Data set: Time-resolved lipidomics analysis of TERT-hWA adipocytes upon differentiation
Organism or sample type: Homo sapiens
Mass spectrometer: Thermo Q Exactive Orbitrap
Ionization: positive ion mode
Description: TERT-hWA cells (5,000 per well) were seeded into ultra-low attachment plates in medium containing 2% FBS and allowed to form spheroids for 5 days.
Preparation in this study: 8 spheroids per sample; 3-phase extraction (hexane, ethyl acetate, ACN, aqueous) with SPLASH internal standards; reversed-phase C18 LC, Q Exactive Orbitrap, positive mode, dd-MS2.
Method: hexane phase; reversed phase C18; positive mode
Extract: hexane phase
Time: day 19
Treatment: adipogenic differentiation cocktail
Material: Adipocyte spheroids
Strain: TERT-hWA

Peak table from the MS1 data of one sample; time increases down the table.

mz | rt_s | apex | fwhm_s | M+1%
469.393 | 1703 | 9.3e4 | 1043 | -
272.259 | 1703 | 6.3e4 | 193 | -
317.136 | 1703 | 5.1e4 | 42 | -
400.828 | 1706 | 9.5e4 | 643 | -
264.910 | 1706 | 8.6e4 | 302 | -
303.290 | 1706 | 6.9e4 | 607 | -
585.377 | 1706 | 4.3e4 | 29 | -
590.552 | 1706 | 4.2e4 | 11 | -
313.274 | 1708 | 1.5e5 | 825 | -
294.155 | 1708 | 1.4e5 | 997 | -
363.231 | 1708 | 5.4e4 | 108 | -
822.755 | 1708 | 4.9e4 | 26 | -
300.217 | 1708 | 4.7e4 | 61 | -
328.082 | 1711 | 1.8e5 | 715 | -
281.165 | 1711 | 1.1e5 | 661 | -
458.844 | 1711 | 5.4e4 | 127 | -
385.183 | 1711 | 4.8e4 | 21 | -
538.145 | 1711 | 4.7e4 | 87 | -
391.311 | 1711 | 3.7e4 | 24 | -
380.280 | 1714 | 1.2e5 | 512 | -
326.269 | 1714 | 7.1e4 | 577 | -
577.539 | 1714 | 4.2e4 | 24 | -
277.216 | 1714 | 4.1e4 | 34 | -
388.859 | 1716 | 8.0e4 | 408 | -
422.290 | 1716 | 5.7e4 | 56 | -
326.342 | 1716 | 5.2e4 | 132 | -
399.347 | 1716 | 4.3e4 | 21 | -
288.254 | 1716 | 3.8e4 | 24 | -
265.217 | 1719 | 1.6e5 | 715 | -
300.254 | 1719 | 4.5e4 | 53 | -
563.822 | 1719 | 4.4e4 | 19 | -
736.543 | 1719 | 3.9e4 | 16 | -
330.900 | 1722 | 1.9e5 | 432 | -
260.150 | 1722 | 5.6e4 | 450 | -
305.172 | 1722 | 5.4e4 | 26 | -
751.563 | 1722 | 5.2e4 | 127 | -
454.293 | 1722 | 5.1e4 | 18 | -
493.445 | 1722 | 5.1e4 | 114 | -
701.255 | 1722 | 5.1e4 | 37 | -
419.815 | 1722 | 4.4e4 | 26 | -
391.258 | 1722 | 4.3e4 | 56 | -
278.132 | 1724 | 6.9e4 | 621 | -
415.878 | 1724 | 5.7e4 | 193 | -
390.856 | 1724 | 5.4e4 | 169 | -
493.894 | 1724 | 4.7e4 | 24 | -
408.332 | 1724 | 4.3e4 | 26 | -
392.796 | 1724 | 4.2e4 | 32 | -
257.211 | 1724 | 4.0e4 | 32 | -
269.248 | 1727 | 1.6e5 | 720 | -
323.147 | 1727 | 5.4e4 | 162 | -
560.521 | 1727 | 4.5e4 | 21 | -
553.198 | 1729 | 5.1e4 | 64 | -
363.311 | 1729 | 4.9e4 | 42 | -
307.189 | 1729 | 4.8e4 | 27 | -
255.232 | 1732 | 1.6e5 | 1069 | -
266.850 | 1732 | 5.6e4 | 196 | -
588.553 | 1732 | 5.0e4 | 32 | -
415.317 | 1732 | 5.0e4 | 114 | -
324.238 | 1732 | 4.2e4 | 21 | -
330.264 | 1735 | 5.3e4 | 114 | -
468.873 | 1735 | 4.4e4 | 66 | -
288.225 | 1740 | 9.1e4 | 574 | -
524.835 | 1740 | 6.4e4 | 413 | -
362.216 | 1740 | 5.0e4 | 66 | -
368.425 | 1740 | 5.0e4 | 24 | -
470.333 | 1740 | 4.8e4 | 40 | -
672.526 | 1740 | 4.7e4 | 34 | -
754.338 | 1740 | 4.7e4 | 40 | -
364.234 | 1740 | 4.7e4 | 37 | -
330.170 | 1740 | 4.4e4 | 32 | -
439.872 | 1740 | 4.4e4 | 40 | -
311.184 | 1743 | 5.5e4 | 308 | -
371.885 | 1743 | 4.7e4 | 34 | -
309.131 | 1743 | 4.3e4 | 19 | -
761.222 | 1743 | 4.2e4 | 48 | -
464.293 | 1745 | 5.7e4 | 34 | -
402.358 | 1745 | 5.2e4 | 48 | -
419.352 | 1748 | 4.5e4 | 19 | -
374.327 | 1748 | 4.4e4 | 82 | -
253.180 | 1751 | 1.4e5 | 720 | -
429.844 | 1751 | 6.8e4 | 420 | -
541.451 | 1751 | 5.8e4 | 515 | -
377.269 | 1751 | 4.9e4 | 24 | -
281.211 | 1751 | 4.8e4 | 27 | -
305.172 | 1751 | 4.5e4 | 32 | -
604.791 | 1751 | 4.5e4 | 29 | -
366.264 | 1753 | 1.0e5 | 515 | -
594.603 | 1753 | 5.0e4 | 13 | -
260.194 | 1756 | 9.3e4 | 725 | -
359.859 | 1756 | 8.6e4 | 640 | -
465.378 | 1756 | 6.2e4 | 336 | -
568.325 | 1756 | 4.5e4 | 13 | -
385.184 | 1756 | 4.2e4 | 13 | -
306.301 | 1759 | 1.7e5 | 1206 | -
256.264 | 1759 | 1.3e5 | 1069 | -
270.279 | 1759 | 1.0e5 | 739 | -
274.165 | 1759 | 6.7e4 | 594 | -
414.184 | 1759 | 5.3e4 | 103 | -
341.094 | 1759 | 4.7e4 | 42 | -
252.051 | 1759 | 4.4e4 | 34 | -
291.194 | 1761 | 4.5e4 | 48 | -
329.158 | 1764 | 7.2e4 | 588 | -
432.281 | 1764 | 4.6e4 | 53 | -
378.831 | 1764 | 4.1e4 | 19 | -
253.121 | 1764 | 4.0e4 | 45 | -
498.401 | 1767 | 5.9e4 | 79 | -
701.255 | 1767 | 5.2e4 | 79 | -
702.537 | 1767 | 5.2e4 | 34 | -
267.269 | 1767 | 4.2e4 | 13 | -
485.360 | 1769 | 5.5e4 | 56 | -
483.866 | 1769 | 4.9e4 | 82 | -
315.253 | 1772 | 1.2e5 | 869 | -
277.142 | 1772 | 8.3e4 | 580 | -
362.227 | 1772 | 4.7e4 | 90 | -
293.136 | 1772 | 4.4e4 | 24 | -
307.225 | 1772 | 4.3e4 | 34 | -
265.142 | 1774 | 7.8e4 | 637 | -
384.347 | 1774 | 5.6e4 | 45 | -
377.269 | 1774 | 4.9e4 | 45 | -
751.562 | 1774 | 4.5e4 | 16 | -
269.174 | 1777 | 9.5e4 | 755 | -
317.305 | 1777 | 6.3e4 | 443 | -
352.234 | 1777 | 5.9e4 | 215 | -
319.284 | 1777 | 5.8e4 | 526 | -
422.290 | 1777 | 5.4e4 | 109 | -
631.810 | 1777 | 4.5e4 | 37 | -
279.194 | 1777 | 4.4e4 | 87 | -
300.217 | 1777 | 4.0e4 | 37 | -
269.136 | 1780 | 1.3e5 | 623 | -
557.446 | 1780 | 6.3e4 | 610 | -
277.178 | 1780 | 5.8e4 | 209 | -
553.198 | 1780 | 4.7e4 | 26 | -
398.888 | 1782 | 1.8e5 | 437 | -
379.253 | 1785 | 4.6e4 | 50 | -
251.127 | 1790 | 1.1e5 | 656 | -
283.152 | 1790 | 9.6e4 | 610 | -
325.292 | 1790 | 4.9e4 | 85 | -
281.211 | 1790 | 4.1e4 | 27 | -
430.390 | 1793 | 4.6e4 | 32 | -
311.295 | 1793 | 4.6e4 | 19 | -
284.222 | 1793 | 4.5e4 | 87 | -
754.338 | 1793 | 4.1e4 | 45 | -
450.358 | 1796 | 1.1e5 | 580 | -
385.776 | 1796 | 7.8e4 | 640 | -
295.212 | 1796 | 7.3e4 | 790 | -
425.907 | 1796 | 6.5e4 | 363 | -
402.358 | 1796 | 4.5e4 | 16 | -
601.472 | 1796 | 4.2e4 | 34 | -
345.898 | 1796 | 3.9e4 | 34 | -
334.837 | 1798 | 6.5e4 | 438 | -
386.282 | 1798 | 5.3e4 | 21 | -
594.602 | 1798 | 5.0e4 | 56 | -
429.319 | 1798 | 4.5e4 | 16 | -
507.860 | 1798 | 4.4e4 | 16 | -
277.216 | 1798 | 4.1e4 | 19 | -
285.131 | 1804 | 9.5e4 | 599 | -
408.333 | 1804 | 4.9e4 | 29 | -
330.264 | 1804 | 4.6e4 | 37 | -
302.196 | 1806 | 1.6e5 | 1225 | -
416.374 | 1806 | 5.7e4 | 156 | -
356.389 | 1806 | 5.3e4 | 34 | -
363.231 | 1806 | 5.1e4 | 58 | -
341.194 | 1806 | 5.0e4 | 21 | -
272.222 | 1809 | 4.6e4 | 69 | -
384.347 | 1809 | 4.5e4 | 29 | -
307.225 | 1809 | 4.4e4 | 37 | -
488.395 | 1809 | 4.4e4 | 16 | -
516.427 | 1809 | 4.3e4 | 13 | -
751.562 | 1812 | 5.0e4 | 29 | -
305.172 | 1812 | 4.8e4 | 40 | -
553.198 | 1812 | 4.4e4 | 34 | -
366.253 | 1814 | 5.8e4 | 24 | -
283.116 | 1814 | 5.7e4 | 249 | -
520.437 | 1814 | 4.1e4 | 19 | -
429.262 | 1817 | 7.8e4 | 637 | -
470.333 | 1817 | 5.1e4 | 122 | -
315.150 | 1817 | 4.9e4 | 135 | -
379.253 | 1817 | 4.8e4 | 34 | -
419.352 | 1817 | 4.3e4 | 24 | -
267.121 | 1822 | 1.0e5 | 615 | -
306.943 | 1822 | 9.6e4 | 336 | -
309.168 | 1822 | 5.5e4 | 273 | -
309.131 | 1822 | 4.8e4 | 79 | -
256.080 | 1822 | 4.0e4 | 13 | -
327.142 | 1825 | 8.0e4 | 623 | -
493.894 | 1825 | 6.3e4 | 66 | -
266.850 | 1825 | 4.4e4 | 21 | -
468.816 | 1827 | 8.0e4 | 643 | -
497.398 | 1827 | 7.6e4 | 328 | -
470.813 | 1827 | 7.6e4 | 651 | -
585.450 | 1827 | 6.2e4 | 387 | -
386.282 | 1827 | 4.3e4 | 19 | -
325.199 | 1830 | 6.2e4 | 526 | -
311.184 | 1830 | 5.9e4 | 183 | -
297.279 | 1830 | 5.2e4 | 101 | -
377.269 | 1833 | 4.5e4 | 24 | -
330.170 | 1835 | 5.1e4 | 72 | -
568.325 | 1841 | 6.4e4 | 183 | -
297.131 | 1841 | 6.1e4 | 427 | -
276.217 | 1841 | 5.8e4 | 517 | -
330.264 | 1841 | 4.9e4 | 34 | -
442.303 | 1843 | 8.3e4 | 632 | -
477.906 | 1843 | 5.0e4 | 40 | -
402.358 | 1843 | 4.9e4 | 69 | -
369.189 | 1843 | 4.6e4 | 109 | -
391.258 | 1843 | 3.8e4 | 37 | -
268.176 | 1846 | 7.0e4 | 731 | -
773.275 | 1846 | 5.5e4 | 270 | -
291.194 | 1846 | 4.1e4 | 37 | -
702.537 | 1849 | 5.5e4 | 53 | -
485.360 | 1849 | 5.1e4 | 37 | -
497.831 | 1849 | 4.6e4 | 66 | -
332.206 | 1851 | 9.3e4 | 723 | -
308.940 | 1851 | 8.4e4 | 392 | -
453.398 | 1851 | 8.3e4 | 1171 | -
281.136 | 1851 | 6.4e4 | 273 | -
262.165 | 1851 | 6.2e4 | 693 | -
454.293 | 1851 | 5.1e4 | 61 | -
614.484 | 1854 | 1.7e5 | 1214 | -
253.142 | 1854 | 8.1e4 | 653 | -
439.872 | 1854 | 6.4e4 | 183 | -
323.147 | 1854 | 5.7e4 | 130 | -
751.562 | 1857 | 5.4e4 | 21 | -
332.331 | 1857 | 5.1e4 | 90 | -
638.657 | 1857 | 5.1e4 | 48 | -
284.222 | 1857 | 4.8e4 | 24 | -
567.322 | 1859 | 1.5e5 | 273 | -
276.879 | 1859 | 8.3e4 | 643 | -
555.466 | 1859 | 7.7e4 | 373 | -
563.822 | 1859 | 7.2e4 | 209 | -
285.298 | 1859 | 7.2e4 | 645 | -
316.212 | 1859 | 5.7e4 | 77 | -
585.376 | 1859 | 5.5e4 | 186 | -
538.145 | 1859 | 5.3e4 | 69 | -
336.202 | 1859 | 5.2e4 | 93 | -
300.217 | 1859 | 4.7e4 | 48 | -
416.374 | 1859 | 4.7e4 | 53 | -
322.223 | 1859 | 4.5e4 | 21 | -
311.256 | 1862 | 8.7e4 | 714 | -
455.314 | 1862 | 7.6e4 | 629 | -
298.246 | 1862 | 4.9e4 | 42 | -
363.311 | 1862 | 4.7e4 | 95 | -
384.347 | 1862 | 4.5e4 | 42 | -
311.295 | 1865 | 4.7e4 | 74 | -
390.856 | 1865 | 4.6e4 | 26 | -
553.198 | 1865 | 4.5e4 | 87 | -
818.781 | 1867 | 4.7e4 | 19 | -
341.094 | 1867 | 4.0e4 | 29 | -
371.101 | 1870 | 4.6e4 | 56 | -
495.835 | 1872 | 8.4e4 | 643 | -
338.232 | 1872 | 7.5e4 | 632 | -
269.210 | 1875 | 1.6e5 | 806 | -
299.147 | 1875 | 1.4e5 | 607 | -
384.208 | 1875 | 1.1e5 | 661 | -
429.844 | 1875 | 6.0e4 | 98 | -
305.172 | 1875 | 5.7e4 | 114 | -
317.136 | 1875 | 5.4e4 | 111 | -
507.860 | 1875 | 5.1e4 | 71 | -
477.906 | 1875 | 5.1e4 | 19 | -
701.256 | 1875 | 4.4e4 | 13 | -
469.330 | 1878 | 1.4e5 | 637 | -
283.175 | 1878 | 6.4e4 | 339 | -
606.788 | 1878 | 5.8e4 | 148 | -
516.427 | 1878 | 5.4e4 | 66 | -
272.222 | 1878 | 5.3e4 | 37 | -
497.831 | 1878 | 5.0e4 | 40 | -
355.282 | 1880 | 6.1e4 | 117 | -
339.142 | 1880 | 5.9e4 | 445 | -
736.544 | 1880 | 4.5e4 | 16 | -
332.840 | 1883 | 6.7e4 | 618 | -
287.147 | 1883 | 4.8e4 | 42 | -
320.243 | 1886 | 5.9e4 | 448 | -
429.319 | 1886 | 4.8e4 | 19 | -
279.194 | 1886 | 4.7e4 | 34 | -
555.177 | 1886 | 4.6e4 | 34 | -
278.269 | 1886 | 4.4e4 | 34 | -
497.425 | 1888 | 8.4e4 | 723 | -
415.878 | 1888 | 6.1e4 | 19 | -
307.225 | 1888 | 4.7e4 | 61 | -
345.898 | 1888 | 4.5e4 | 71 | -
416.374 | 1888 | 4.0e4 | 11 | -
281.173 | 1891 | 1.5e5 | 664 | -
305.253 | 1891 | 1.4e5 | 419 | -
341.158 | 1891 | 7.3e4 | 596 | -
357.919 | 1891 | 7.2e4 | 453 | -
366.253 | 1891 | 5.7e4 | 32 | -
422.290 | 1891 | 5.3e4 | 101 | -
311.147 | 1894 | 9.3e4 | 651 | -
304.176 | 1894 | 6.3e4 | 421 | -
290.160 | 1894 | 4.6e4 | 21 | -
349.060 | 1896 | 1.2e5 | 640 | -
752.791 | 1896 | 5.8e4 | 66 | -
274.882 | 1899 | 1.2e5 | 658 | -
271.116 | 1899 | 1.2e5 | 580 | -
425.215 | 1899 | 1.1e5 | 656 | -
313.162 | 1899 | 9.3e4 | 723 | -
670.838 | 1899 | 7.5e4 | 191 | -
493.894 | 1899 | 5.2e4 | 77 | -
748.854 | 1899 | 4.4e4 | 13 | -
301.901 | 1902 | 1.2e5 | 658 | -
385.235 | 1902 | 7.6e4 | 626 | -
462.147 | 1902 | 7.4e4 | 159 | -
335.256 | 1902 | 7.1e4 | 591 | -
268.199 | 1902 | 5.9e4 | 87 | -
304.300 | 1902 | 5.4e4 | 61 | -
832.242 | 1902 | 5.4e4 | 34 | -
485.360 | 1902 | 5.0e4 | 56 | -
378.901 | 1902 | 4.5e4 | 16 | -
291.194 | 1904 | 5.2e4 | 24 | -
291.157 | 1904 | 4.9e4 | 37 | -
702.537 | 1904 | 4.7e4 | 56 | -
615.580 | 1904 | 4.5e4 | 53 | -
286.202 | 1907 | 5.4e4 | 37 | -
311.220 | 1907 | 5.2e4 | 106 | -
293.136 | 1907 | 4.1e4 | 29 | -
625.238 | 1910 | 1.5e5 | 723 | -
368.265 | 1910 | 5.4e4 | 79 | -
278.269 | 1910 | 5.1e4 | 48 | -
287.147 | 1910 | 4.7e4 | 24 | -
761.221 | 1910 | 4.5e4 | 71 | -
584.474 | 1912 | 1.4e5 | 1104 | 33
267.232 | 1912 | 6.5e4 | 561 | -
480.159 | 1912 | 6.0e4 | 602 | -
369.298 | 1912 | 5.7e4 | 32 | -
674.775 | 1912 | 4.6e4 | 26 | -
324.238 | 1912 | 4.4e4 | 24 | -
400.297 | 1915 | 8.2e4 | 389 | -
415.317 | 1915 | 5.4e4 | 124 | -
317.194 | 1915 | 5.4e4 | 101 | -
272.222 | 1915 | 4.7e4 | 21 | -
412.854 | 1917 | 1.8e5 | 291 | -
348.990 | 1917 | 1.7e5 | 643 | -
534.863 | 1917 | 1.3e5 | 268 | -
284.993 | 1917 | 1.2e5 | 262 | -
428.199 | 1917 | 1.1e5 | 723 | -
631.810 | 1917 | 5.8e4 | 138 | -
478.927 | 1917 | 5.6e4 | 207 | -
386.282 | 1917 | 5.3e4 | 53 | -
369.189 | 1917 | 5.2e4 | 45 | -
701.255 | 1917 | 4.9e4 | 50 | -
751.563 | 1917 | 4.4e4 | 29 | -
682.807 | 1920 | 1.1e5 | 170 | -
352.983 | 1920 | 7.6e4 | 637 | -
295.152 | 1920 | 6.9e4 | 632 | -
548.376 | 1920 | 6.2e4 | 21 | -
336.202 | 1920 | 5.2e4 | 32 | -
546.832 | 1923 | 1.8e5 | 225 | -
344.866 | 1923 | 1.5e5 | 661 | -
328.358 | 1923 | 1.1e5 | 1254 | -
391.108 | 1923 | 9.1e4 | 635 | -
427.847 | 1923 | 8.9e4 | 651 | -
587.549 | 1925 | 1.5e5 | 656 | -
644.495 | 1925 | 1.1e5 | 788 | -
378.213 | 1925 | 5.2e4 | 58 | -
672.778 | 1925 | 4.7e4 | 40 | -
350.987 | 1928 | 1.6e5 | 637 | -
480.841 | 1928 | 1.5e5 | 228 | -
602.851 | 1928 | 9.3e4 | 238 | -
420.969 | 1928 | 8.2e4 | 217 | -
478.179 | 1928 | 7.9e4 | 701 | -
818.781 | 1928 | 6.1e4 | 61 | -
313.366 | 1931 | 1.5e5 | 739 | -
536.803 | 1931 | 7.4e4 | 244 | -
538.800 | 1931 | 6.9e4 | 252 | -
434.781 | 1931 | 6.3e4 | 21 | -
432.281 | 1931 | 6.0e4 | 127 | -
352.234 | 1931 | 5.1e4 | 29 | -
384.347 | 1931 | 4.9e4 | 11 | -
685.437 | 1933 | 2.3e5 | 640 | 47
267.158 | 1933 | 1.0e5 | 669 | -
293.173 | 1933 | 9.7e4 | 656 | -
616.816 | 1933 | 9.4e4 | 164 | -
284.267 | 1933 | 8.4e4 | 1085 | -
289.178 | 1933 | 5.9e4 | 252 | -
470.333 | 1933 | 5.7e4 | 37 | -
295.116 | 1933 | 5.3e4 | 310 | -
516.427 | 1933 | 5.3e4 | 40 | -
476.419 | 1933 | 4.7e4 | 45 | -
527.435 | 1936 | 1.1e5 | 1219 | -
331.223 | 1936 | 9.1e4 | 659 | -
385.154 | 1936 | 7.0e4 | 299 | -
498.401 | 1936 | 5.9e4 | 132 | -
297.279 | 1936 | 5.1e4 | 26 | -
592.821 | 1936 | 4.7e4 | 53 | -
379.253 | 1936 | 4.4e4 | 24 | -
478.844 | 1939 | 2.2e5 | 249 | -
505.864 | 1939 | 1.5e5 | 220 | -
481.285 | 1939 | 1.1e5 | 658 | -
335.175 | 1939 | 1.0e5 | 268 | -
588.553 | 1939 | 7.4e4 | 209 | -
334.186 | 1939 | 7.1e4 | 416 | -
684.804 | 1939 | 6.7e4 | 159 | -
325.163 | 1939 | 6.5e4 | 435 | -
272.259 | 1939 | 6.4e4 | 66 | -
410.940 | 1939 | 5.7e4 | 177 | -
699.796 | 1939 | 5.0e4 | 45 | -
601.472 | 1939 | 4.3e4 | 40 | -
286.907 | 1941 | 1.1e5 | 217 | -
251.163 | 1941 | 1.0e5 | 669 | -
364.233 | 1941 | 4.6e4 | 21 | -
